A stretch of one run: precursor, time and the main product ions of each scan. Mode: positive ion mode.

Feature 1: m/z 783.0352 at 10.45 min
mz: [184.073,185.079,200.122,337.171,417.248,533.329,591.366,599.499,662.610,763.007]
intensity: [1.000,0.096,0.050,0.079,0.078,0.083,0.068,0.128,0.071,0.058]

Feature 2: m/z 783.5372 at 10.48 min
mz: [87.044,184.074,185.076,200.123,337.168,417.246,533.336,591.377,599.506,662.615]
intensity: [0.128,1.000,0.097,0.089,0.116,0.096,0.090,0.111,0.138,0.096]

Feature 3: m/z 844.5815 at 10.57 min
mz: [157.122,175.134,186.124,389.251,447.291,505.329,563.381,575.512,621.421,844.580]
intensity: [0.048,0.035,0.044,0.063,0.044,0.038,0.049,0.045,0.037,1.000]

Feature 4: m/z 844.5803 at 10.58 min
mz: [99.080,233.175,389.249,505.334,575.501,599.509,621.418,737.515,795.543,844.580]
intensity: [0.057,0.034,0.044,0.053,0.043,0.038,0.054,0.032,0.033,1.000]

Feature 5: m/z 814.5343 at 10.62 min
mz: [87.045,184.078,337.104,417.245,475.289,533.327,591.367,649.410,707.456,814.534]
intensity: [0.062,0.029,0.036,0.048,0.068,0.078,0.038,0.053,0.035,1.000]

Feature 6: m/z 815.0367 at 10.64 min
mz: [87.045,184.074,417.244,475.285,533.335,591.370,649.412,707.467,765.498,815.037]
intensity: [0.055,0.061,0.078,0.083,0.050,0.064,0.054,0.037,0.040,1.000]

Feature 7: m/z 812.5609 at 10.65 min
mz: [87.045,200.123,337.104,417.248,475.290,533.330,591.374,649.416,765.499,810.597]
intensity: [0.722,0.500,0.587,0.665,1.000,0.674,0.500,0.587,0.490,0.634]

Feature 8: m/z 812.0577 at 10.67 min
mz: [184.077,261.170,337.102,417.247,475.290,533.329,573.495,649.407,684.587,792.024]
intensity: [0.632,0.761,0.736,0.957,1.000,0.896,0.626,0.920,0.890,0.626]

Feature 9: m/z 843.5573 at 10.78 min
mz: [87.046,359.206,417.241,475.284,533.337,575.502,591.367,649.425,707.450,843.555]
intensity: [0.047,0.036,0.045,0.064,0.040,0.058,0.060,0.068,0.042,1.000]

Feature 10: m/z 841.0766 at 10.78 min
mz: [157.121,417.246,475.289,533.329,591.370,592.382,649.417,707.457,708.454,841.078]
intensity: [0.346,0.547,0.395,1.000,0.691,0.501,0.539,0.377,0.490,0.547]

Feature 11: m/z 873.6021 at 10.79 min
mz: [389.249,447.292,505.334,593.279,594.278,621.424,679.458,737.515,871.582,873.601]
intensity: [0.043,0.046,0.036,0.036,0.035,0.053,0.049,0.038,0.046,1.000]

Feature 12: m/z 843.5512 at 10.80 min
mz: [87.043,157.122,200.120,417.249,475.288,533.330,591.367,649.407,707.448,843.555]
intensity: [0.033,0.043,0.045,0.042,0.078,0.048,0.043,0.038,0.046,1.000]

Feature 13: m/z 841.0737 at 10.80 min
mz: [87.045,117.091,200.120,417.245,475.286,533.325,591.372,649.414,707.457,765.502]
intensity: [0.550,0.524,0.632,0.788,1.000,0.850,0.844,0.772,0.492,0.593]

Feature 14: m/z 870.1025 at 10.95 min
mz: [87.045,157.124,200.126,417.245,475.293,533.328,591.373,649.415,707.461,765.498]
intensity: [0.479,0.618,0.494,1.000,0.950,0.667,0.809,0.732,0.647,0.662]

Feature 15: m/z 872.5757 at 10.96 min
mz: [157.121,417.248,475.286,533.332,591.372,649.414,707.453,765.496,870.103,872.576]
intensity: [0.039,0.056,0.089,0.047,0.081,0.060,0.067,0.045,0.058,1.000]

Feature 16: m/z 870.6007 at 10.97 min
mz: [87.044,157.122,200.121,417.246,475.293,533.325,591.369,649.410,765.497,823.539]
intensity: [0.672,0.469,1.000,0.562,0.767,0.703,0.994,0.828,0.708,0.564]

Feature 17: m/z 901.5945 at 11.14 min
mz: [359.202,417.247,475.286,533.332,591.365,649.416,707.452,765.497,899.623,901.598]
intensity: [0.046,0.052,0.066,0.048,0.041,0.050,0.058,0.046,0.048,1.000]

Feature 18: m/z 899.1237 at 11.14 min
mz: [157.122,200.121,475.288,533.333,591.369,649.409,707.455,765.495,823.542,881.574]
intensity: [0.716,0.786,0.933,0.686,1.000,0.796,0.672,0.759,0.970,0.515]

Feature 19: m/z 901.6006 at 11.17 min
mz: [99.081,417.251,475.294,533.326,591.371,649.425,707.453,823.538,899.613,901.595]
intensity: [0.041,0.057,0.037,0.057,0.058,0.062,0.076,0.045,0.044,1.000]

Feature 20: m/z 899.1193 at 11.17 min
mz: [200.117,417.247,475.278,533.325,591.368,649.415,707.456,765.505,823.532,899.119]
intensity: [0.831,0.652,0.692,0.621,0.549,0.732,1.000,0.799,0.933,0.978]

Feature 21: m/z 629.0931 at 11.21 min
mz: [438.289,447.295,563.383,621.416,629.094]
intensity: [0.060,0.051,0.042,0.063,1.000]

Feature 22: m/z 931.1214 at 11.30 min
mz: [200.121,418.256,475.295,533.334,591.379,649.415,707.450,928.630,929.144,931.120]
intensity: [0.046,0.035,0.052,0.042,0.060,0.063,0.046,0.040,0.034,1.000]

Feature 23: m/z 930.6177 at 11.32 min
mz: [87.046,200.122,417.247,475.289,533.327,591.369,649.414,765.493,823.536,930.617]
intensity: [0.036,0.062,0.037,0.072,0.038,0.042,0.062,0.047,0.043,1.000]

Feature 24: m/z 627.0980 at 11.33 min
mz: [542.009,560.020,612.743,623.041,623.372,624.034,624.381,625.037,625.294,625.388]
intensity: [0.075,0.046,0.052,0.079,0.060,1.000,0.071,0.172,0.048,0.045]

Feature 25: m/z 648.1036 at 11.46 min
mz: [337.105,338.104,648.106]
intensity: [1.000,0.134,0.943]

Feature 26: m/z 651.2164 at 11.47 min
mz: [337.104,338.109,647.755,648.105,648.441,648.777,649.113,649.446]
intensity: [1.000,0.214,0.160,0.513,0.620,0.435,0.185,0.086]

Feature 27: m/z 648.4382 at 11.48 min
mz: [337.104,338.108,409.266,648.441]
intensity: [1.000,0.138,0.042,0.978]

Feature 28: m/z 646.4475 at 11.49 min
mz: [331.212,337.105,389.248,409.264,417.248,423.267,447.292,563.379,632.075,632.423]
intensity: [0.107,1.000,0.109,0.139,0.142,0.113,0.217,0.178,0.184,0.195]

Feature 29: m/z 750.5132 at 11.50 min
mz: [148.997,599.504,601.519,621.486,622.484,623.498,624.502,747.494,748.489,750.515]
intensity: [1.000,0.142,0.165,0.227,0.132,0.643,0.106,0.527,0.214,0.245]

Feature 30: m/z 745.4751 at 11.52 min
mz: [148.998,465.240,467.257,599.506,601.520,619.472,621.488,623.502,743.461,745.479]
intensity: [0.600,0.176,0.125,0.199,0.224,0.188,0.215,0.184,0.475,1.000]

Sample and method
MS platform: maXis
Run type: blank
Method: solvent blank
Project: GFOP - Food - Plate2 fruit vegetable
Keywords: Global FoodOmics, GFOP, Food, fruit, vegetable, microbiome
